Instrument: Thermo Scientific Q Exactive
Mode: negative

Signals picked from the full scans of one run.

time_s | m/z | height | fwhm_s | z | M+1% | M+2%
390 | 186.038 | 2.6e5 | 21 | - | - | -
390 | 138.860 | 2.4e5 | 15 | - | - | -
390 | 157.871 | 1.7e5 | 13 | - | - | -
390 | 141.895 | 1.2e5 | 25 | - | - | -
390 | 152.986 | 6.4e4 | 8 | - | - | -
390 | 181.014 | 5.1e4 | 10 | - | - | -
390 | 246.005 | 4.6e4 | 4 | - | - | -
390 | 268.041 | 4.0e4 | 12 | - | - | -
390 | 139.897 | 2.9e5 | 28 | - | - | -
390 | 123.858 | 2.2e5 | 13 | - | - | -
390 | 226.801 | 2.0e5 | 60 | - | - | -
390 | 125.854 | 1.7e5 | 13 | - | - | -
390 | 227.794 | 1.4e5 | 5 | - | - | -
390 | 176.817 | 9.8e4 | 44 | - | - | -
390 | 201.113 | 6.3e4 | 10 | - | - | -
390 | 228.799 | 6.2e4 | 43 | - | - | -
390 | 171.848 | 6.1e4 | 74 | - | - | -
390 | 106.041 | 6.0e4 | 5 | - | - | -
390 | 163.908 | 5.5e4 | 14 | - | - | -
390 | 83.001 | 5.4e4 | 33 | - | - | -
391 | 189.013 | 1.9e5 | 19 | - | - | -
391 | 178.815 | 1.3e5 | 54 | - | - | -
391 | 183.898 | 1.1e5 | 13 | - | - | -
391 | 124.899 | 8.1e4 | 39 | - | - | -
391 | 124.007 | 8.0e4 | 6 | - | - | -
391 | 139.904 | 6.5e4 | 15 | - | - | -
391 | 203.930 | 6.1e4 | 17 | - | - | -
391 | 133.063 | 1.8e5 | 16 | - | - | -
391 | 185.896 | 3.6e4 | 6 | - | - | -
391 | 180.813 | 3.5e4 | 5 | - | - | -
392 | 172.961 | 5.7e4 | 42 | - | - | -
393 | 249.840 | 1.6e5 | 11 | - | - | -
393 | 139.902 | 5.8e4 | 11 | - | - | -
393 | 156.940 | 3.7e4 | 26 | - | - | -
393 | 236.879 | 3.5e5 | 22 | - | - | -
393 | 132.965 | 1.7e5 | 7 | - | - | -
393 | 137.905 | 1.7e5 | 12 | - | - | -
393 | 144.958 | 1.2e5 | 7 | - | - | -
393 | 166.996 | 7.4e4 | 5 | - | - | -
393 | 203.869 | 5.5e4 | 23 | - | - | -
393 | 130.938 | 5.2e4 | 11 | - | - | -
393 | 185.896 | 4.5e4 | 7 | - | - | -
394 | 227.937 | 1.5e5 | 5 | - | - | -
394 | 128.939 | 1.2e5 | 17 | - | - | -
394 | 154.942 | 8.5e4 | 22 | - | - | -
394 | 240.876 | 6.4e4 | 25 | - | - | -
394 | 141.036 | 3.4e4 | 4 | - | - | -
394 | 205.867 | 6.0e4 | 12 | - | - | -
395 | 238.877 | 3.0e5 | 24 | - | - | -
395 | 174.932 | 8.1e4 | 9 | - | - | -
395 | 202.072 | 6.4e4 | 5 | - | - | -
396 | 166.996 | 8.9e4 | 4 | - | - | -
396 | 144.030 | 6.2e4 | 8 | - | - | -
396 | 217.108 | 5.6e4 | 32 | - | - | -
396 | 83.049 | 5.3e4 | 22 | - | - | -
396 | 104.069 | 3.7e4 | 24 | - | - | -
396 | 248.999 | 3.7e4 | 8 | - | - | -
396 | 96.046 | 1.1e5 | 5 | - | - | -
396 | 184.025 | 7.9e4 | 5 | - | - | -
396 | 105.019 | 5.6e4 | 9 | - | - | -
396 | 100.040 | 4.4e4 | 9 | - | - | -
396 | 208.020 | 3.9e4 | 19 | - | - | -
397 | 140.035 | 1.3e5 | 5 | 1 | 19 | -
397 | 171.066 | 8.7e4 | 181 | - | - | -
397 | 122.025 | 5.3e4 | 8 | - | - | -
397 | 182.009 | 4.1e4 | 14 | - | - | -
397 | 106.041 | 5.8e4 | 6 | - | - | -
398 | 123.858 | 1.9e5 | 8 | - | - | -
398 | 216.830 | 1.8e5 | 28 | - | - | -
398 | 132.966 | 1.8e5 | 10 | - | - | -
398 | 125.855 | 1.5e5 | 15 | - | - | -
398 | 228.049 | 1.3e5 | 12 | - | - | -
398 | 288.120 | 4.6e4 | 9 | - | - | -
398 | 136.024 | 4.5e4 | 16 | - | - | -
398 | 129.039 | 4.3e4 | 24 | - | - | -
399 | 168.028 | 2.6e5 | 13 | - | - | -
399 | 187.097 | 2.0e5 | 11 | - | - | -
399 | 250.031 | 1.4e5 | 12 | - | - | -
399 | 231.087 | 7.2e4 | 50 | - | - | -
399 | 117.008 | 3.7e4 | 9 | - | - | -
400 | 231.023 | 6.5e4 | 12 | - | - | -
400 | 147.049 | 2.9e5 | 13 | 1 | 19 | -
401 | 169.850 | 1.3e5 | 171 | - | - | -
401 | 125.097 | 4.4e4 | 14 | - | - | -
401 | 99.028 | 9.8e4 | 14 | - | - | -
401 | 187.109 | 3.6e4 | 4 | - | - | -
402 | 189.077 | 5.1e4 | 60 | - | - | -
402 | 145.990 | 4.4e4 | 9 | - | - | -
402 | 146.103 | 4.3e4 | 9 | - | - | -
402 | 118.994 | 3.9e4 | 10 | - | - | -
403 | 136.862 | 1.9e5 | 17 | - | - | -
404 | 71.014 | 3.0e5 | 11 | - | - | -
404 | 201.077 | 9.0e4 | 61 | - | - | -
404 | 187.061 | 8.8e4 | 59 | - | - | -
404 | 348.087 | 5.2e4 | 6 | - | - | -
404 | 86.025 | 8.5e4 | 13 | - | - | -
404 | 272.089 | 3.5e4 | 15 | - | - | -
405 | 167.851 | 9.8e4 | 84 | - | - | -
405 | 154.942 | 3.8e4 | 8 | - | - | -
406 | 165.019 | 3.5e5 | 20 | 1 | 11 | -
406 | 205.072 | 1.1e5 | 45 | - | - | -
406 | 250.818 | 4.6e4 | 42 | - | - | -
407 | 398.120 | 6.6e4 | 16 | - | - | -
407 | 219.087 | 6.0e4 | 35 | - | - | -
408 | 123.946 | 1.9e5 | 11 | - | - | -
409 | 125.945 | 1.4e5 | 11 | - | - | -
409 | 171.006 | 3.7e4 | 17 | - | - | -
409 | 248.819 | 5.8e4 | 26 | - | - | -
410 | 168.013 | 4.3e4 | 80 | - | - | -
410 | 256.092 | 4.1e4 | 20 | - | - | -
412 | 174.088 | 4.1e5 | 18 | 1 | 8 | -
412 | 87.045 | 1.1e5 | 59 | - | - | -
412 | 140.962 | 7.7e4 | 4 | - | - | -
413 | 123.858 | 1.6e5 | 14 | - | - | -
413 | 118.993 | 4.2e4 | 33 | - | - | -
413 | 134.815 | 4.0e4 | 41 | - | - | -
413 | 83.050 | 3.8e4 | 3 | - | - | -
413 | 132.819 | 3.8e4 | 34 | - | - | -
414 | 88.988 | 4.1e4 | 31 | - | - | -
414 | 273.053 | 1.6e5 | 6 | - | - | -
414 | 207.081 | 1.1e5 | 5 | - | - | -
414 | 164.042 | 7.2e4 | 103 | - | - | -
414 | 217.072 | 4.2e4 | 28 | - | - | -
415 | 187.109 | 6.3e4 | 11 | - | - | -
415 | 355.056 | 3.8e4 | 6 | - | - | -
416 | 243.010 | 1.5e5 | 203 | - | - | -
416 | 173.082 | 8.9e4 | 43 | - | - | -
419 | 104.021 | 3.1e5 | 106 | - | - | -
419 | 152.002 | 1.4e5 | 11 | - | - | -
420 | 122.976 | 4.2e4 | 21 | - | - | -
421 | 296.052 | 9.8e4 | 16 | - | - | -
421 | 122.025 | 5.2e4 | 24 | - | - | -
421 | 103.025 | 4.1e4 | 56 | - | - | -
423 | 270.942 | 4.5e4 | 47 | - | - | -
424 | 320.092 | 2.1e5 | 10 | 1 | 11 | -
424 | 119.976 | 1.6e5 | 15 | - | - | -
425 | 144.067 | 1.2e5 | 7 | - | - | -
425 | 160.061 | 1.7e5 | 16 | - | - | -
425 | 170.046 | 4.3e4 | 8 | - | - | -
426 | 347.103 | 2.4e5 | 11 | 1 | 14 | -
426 | 181.135 | 4.8e4 | 100 | - | - | -
426 | 404.105 | 5.9e4 | 14 | - | - | -
426 | 143.035 | 4.7e4 | 72 | - | - | -
428 | 182.922 | 9.2e4 | 28 | - | - | -
428 | 127.077 | 4.0e4 | 89 | - | - | -
429 | 162.960 | 6.3e4 | 45 | - | - | -
429 | 228.932 | 4.6e4 | 38 | - | - | -
429 | 341.109 | 2.4e5 | 22 | 1 | 16 | -
429 | 483.133 | 3.9e4 | 19 | - | - | -
430 | 125.945 | 1.2e5 | 18 | - | - | -
431 | 83.001 | 4.7e4 | 30 | - | - | -
431 | 99.009 | 1.9e5 | 8 | - | - | -
432 | 193.035 | 2.2e5 | 12 | - | - | -
432 | 165.038 | 1.7e5 | 103 | - | - | -
432 | 242.052 | 4.3e4 | 19 | - | - | -
433 | 184.098 | 4.9e4 | 125 | - | - | -
434 | 129.019 | 3.1e5 | 50 | 1 | 6 | -
434 | 212.093 | 1.2e5 | 8 | - | - | -
435 | 180.059 | 7.1e4 | 20 | - | - | -
436 | 161.045 | 3.8e5 | 47 | - | - | -
436 | 141.071 | 4.0e5 | 4 | - | - | -
436 | 413.124 | 4.6e4 | 12 | - | - | -
437 | 206.058 | 3.7e4 | 12 | - | - | -
439 | 140.964 | 3.9e5 | 4 | - | - | -
440 | 145.989 | 7.7e4 | 10 | - | - | -
441 | 83.049 | 4.2e4 | 8 | - | - | -
442 | 284.268 | 5.7e4 | 140 | - | - | -
442 | 83.001 | 5.4e4 | 78 | - | - | -
442 | 121.032 | 4.7e4 | 7 | - | - | -
445 | 123.858 | 1.5e5 | 2 | - | - | -
445 | 125.855 | 1.1e5 | 7 | - | - | -
445 | 133.064 | 8.7e4 | 8 | - | - | -
445 | 146.103 | 7.5e4 | 8 | - | - | -
445 | 156.998 | 5.7e4 | 114 | - | - | -
445 | 123.989 | 7.4e4 | 121 | - | - | -
446 | 332.034 | 5.8e4 | 25 | - | - | -
447 | 141.070 | 3.8e5 | 11 | - | - | -
447 | 166.014 | 2.9e5 | 31 | - | - | -
447 | 133.063 | 1.6e5 | 4 | - | - | -
447 | 146.102 | 1.6e5 | 4 | - | - | -
447 | 288.120 | 8.0e4 | 11 | - | - | -
447 | 94.030 | 7.3e4 | 27 | - | - | -
447 | 208.020 | 4.5e4 | 24 | - | - | -
448 | 273.992 | 5.6e4 | 18 | - | - | -
448 | 145.989 | 1.9e5 | 8 | - | - | -
448 | 123.858 | 1.4e5 | 8 | - | - | -
448 | 97.994 | 8.3e4 | 14 | - | - | -
449 | 134.866 | 3.4e5 | 10 | - | - | -
449 | 250.031 | 2.9e5 | 21 | - | - | -
449 | 228.049 | 2.6e5 | 15 | - | - | -
449 | 122.025 | 1.6e5 | 29 | - | - | -
449 | 366.990 | 3.6e4 | 31 | - | - | -
450 | 315.081 | 1.9e5 | 6 | - | - | -
450 | 337.063 | 1.5e5 | 8 | - | - | -
450 | 123.947 | 1.3e5 | 8 | - | - | -
450 | 125.946 | 1.0e5 | 8 | - | - | -
450 | 297.153 | 6.9e4 | 109 | - | - | -
450 | 98.056 | 6.8e4 | 10 | - | - | -
450 | 290.023 | 6.7e4 | 23 | - | - | -
450 | 297.243 | 4.4e4 | 159 | - | - | -
